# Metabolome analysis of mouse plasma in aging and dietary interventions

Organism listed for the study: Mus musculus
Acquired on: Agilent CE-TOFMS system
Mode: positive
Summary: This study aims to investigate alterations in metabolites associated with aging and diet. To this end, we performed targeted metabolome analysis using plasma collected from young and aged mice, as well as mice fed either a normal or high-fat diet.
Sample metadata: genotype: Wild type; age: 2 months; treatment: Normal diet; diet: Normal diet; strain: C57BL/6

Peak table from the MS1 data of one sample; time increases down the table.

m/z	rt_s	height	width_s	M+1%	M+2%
385.291	278	2.7e3	79	-	-
87.043	279	3.1e3	79	-	-
66.024	280	8.8e3	5	-	-
151.089	280	3.9e3	17	-	-
66.230	280	8.2e3	9	-	-
93.052	280	3.2e3	36	-	-
66.182	281	1.3e4	6	-	-
66.832	281	3.9e3	6	-	-
135.027	284	2.7e3	11	-	-
64.019	284	3.1e3	9	-	-
84.963	285	3.1e3	19	-	-
66.352	286	6.3e3	6	-	-
66.549	286	4.8e3	10	-	-
116.986	286	4.8e3	12	-	-
162.991	286	3.9e3	16	-	-
117.010	286	2.6e3	9	-	-
164.984	287	2.7e3	14	-	-
68.021	288	3.8e3	11	-	-
66.776	288	3.8e3	7	-	-
107.073	288	3.8e3	27	-	-
67.370	289	2.6e3	5	-	-
66.024	290	9.0e3	5	-	-
68.997	290	5.4e3	20	-	-
165.063	290	4.7e3	53	-	-
66.206	290	9.5e3	5	-	-
66.160	291	1.3e4	9	-	-
151.089	292	4.4e3	10	-	-
116.986	294	4.3e3	29	-	-
425.220	295	6.6e3	9	-	-
64.980	296	2.6e3	7	-	-
66.723	296	4.2e3	4	-	-
64.016	297	3.6e3	30	-	-
162.995	297	3.3e3	7	-	-
165.059	298	3.9e3	5	-	-
69.000	300	5.1e3	9	-	-
151.089	300	4.0e3	4	-	-
182.033	300	3.5e3	259	-	-
164.984	300	2.9e3	27	-	-
162.995	301	2.9e3	5	-	-
68.023	302	4.0e3	9	-	-
68.019	304	3.9e3	6	-	-
67.200	304	3.2e3	4	-	-
66.484	305	5.7e3	5	-	-
66.502	306	5.3e3	5	-	-
66.870	306	3.6e3	6	-	-
66.277	308	7.3e3	5	-	-
117.009	308	2.7e3	9	-	-
67.295	308	2.8e3	6	-	-
68.998	310	5.3e3	30	-	-
151.095	310	4.0e3	15	-	-
66.465	311	5.8e3	9	-	-
162.991	312	3.5e3	8	-	-
66.973	312	3.3e3	6	-	-
66.931	313	3.6e3	5	-	-
67.162	313	3.5e3	6	-	-
67.271	313	2.8e3	7	-	-
107.069	314	3.8e3	11	-	-
67.181	316	3.3e3	3	-	-
68.017	316	4.2e3	14	-	-
66.343	317	6.7e3	5	-	-
151.089	317	4.0e3	23	-	-
64.020	318	3.1e3	10	-	-
297.239	318	2.6e3	4	-	-
66.456	320	5.7e3	6	-	-
183.211	320	2.8e3	187	-	-
93.051	322	3.6e3	31	-	-
67.295	322	2.6e3	6	-	-
297.246	322	2.6e3	4	-	-
68.023	324	4.1e3	8	-	-
116.986	324	4.6e3	15	-	-
267.228	324	2.7e3	20	-	-
162.996	325	3.2e3	16	-	-
162.990	326	3.5e3	12	-	-
83.150	326	2.6e3	3	-	-
165.063	326	4.7e3	22	-	-
68.018	328	4.2e3	7	-	-
66.940	328	3.4e3	7	-	-
67.370	328	2.7e3	5	-	-
297.239	328	2.7e3	8	-	-
66.502	330	5.3e3	5	-	-
66.160	331	1.3e4	5	-	-
87.079	333	2.8e3	57	-	-
66.230	334	8.4e3	11	-	-
116.996	335	4.6e3	7	-	-
68.019	335	3.9e3	6	-	-
93.053	335	3.2e3	5	-	-
162.996	336	3.2e3	9	-	-
297.238	336	2.8e3	3	22	-
153.031	336	6.4e3	13	-	-
66.024	337	9.1e3	11	-	-
66.634	337	4.5e3	8	-	-
164.984	338	2.8e3	4	-	-
425.219	338	6.3e3	7	-	-
87.042	338	3.3e3	96	-	-
66.319	339	7.1e3	6	-	-
93.050	339	3.7e3	47	-	-
83.149	342	2.7e3	13	-	-
151.089	342	4.2e3	11	-	-
162.991	342	3.7e3	23	-	-
69.000	343	4.8e3	7	-	-
